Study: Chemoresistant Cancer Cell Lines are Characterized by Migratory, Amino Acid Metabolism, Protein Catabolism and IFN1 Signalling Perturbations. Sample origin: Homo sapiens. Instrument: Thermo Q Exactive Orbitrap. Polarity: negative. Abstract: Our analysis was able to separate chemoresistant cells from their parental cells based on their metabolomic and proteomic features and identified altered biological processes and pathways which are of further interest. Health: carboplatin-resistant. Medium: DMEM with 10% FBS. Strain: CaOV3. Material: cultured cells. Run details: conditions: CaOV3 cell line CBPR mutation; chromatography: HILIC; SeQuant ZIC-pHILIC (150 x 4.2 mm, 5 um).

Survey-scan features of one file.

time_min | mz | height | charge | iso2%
12.01 | 144.1729 | 2.0e6 | - | -
12.01 | 332.8850 | 9.1e5 | - | -
12.01 | 164.0712 | 7.7e5 | - | -
12.02 | 336.9318 | 2.8e6 | - | -
12.02 | 356.9282 | 2.1e6 | - | -
12.02 | 102.0640 | 1.8e6 | - | -
12.02 | 166.9500 | 9.0e5 | - | -
12.02 | 322.9160 | 7.1e5 | - | -
12.04 | 313.9924 | 1.2e6 | - | -
12.04 | 233.9831 | 1.1e6 | - | -
12.04 | 235.9814 | 6.7e5 | - | -
12.05 | 442.8957 | 2.6e6 | - | -
12.05 | 145.0028 | 2.1e6 | - | -
12.05 | 208.0281 | 1.3e6 | - | -
12.07 | 297.9033 | 1.3e6 | - | -
12.07 | 186.9717 | 8.9e5 | - | -
12.07 | 201.0572 | 8.2e5 | - | -
12.07 | 92.0671 | 7.8e5 | - | -
12.08 | 129.0167 | 2.9e6 | - | -
12.08 | 473.9562 | 2.7e6 | - | -
12.08 | 145.0790 | 1.3e6 | - | -
12.08 | 440.9610 | 1.0e6 | - | -
12.08 | 116.0861 | 9.6e5 | - | -
12.08 | 601.9285 | 8.8e5 | - | -
12.10 | 384.4295 | 2.4e6 | - | -
12.10 | 145.0974 | 1.6e6 | - | -
12.10 | 513.3289 | 1.5e6 | - | -
12.10 | 371.2185 | 1.3e6 | - | -
12.10 | 179.0802 | 1.2e6 | - | -
12.10 | 367.9922 | 1.0e6 | - | -
12.10 | 210.9905 | 1.0e6 | - | -
12.10 | 116.0584 | 7.8e5 | - | -
12.11 | 539.9280 | 3.6e6 | - | -
12.11 | 433.9638 | 3.2e6 | - | -
12.11 | 579.9201 | 1.7e6 | - | -
12.11 | 451.3286 | 1.6e6 | - | -
12.11 | 417.4164 | 1.6e6 | - | -
12.11 | 517.9457 | 1.4e6 | - | -
12.11 | 180.0335 | 1.2e6 | - | -
12.11 | 364.4338 | 1.0e6 | - | -
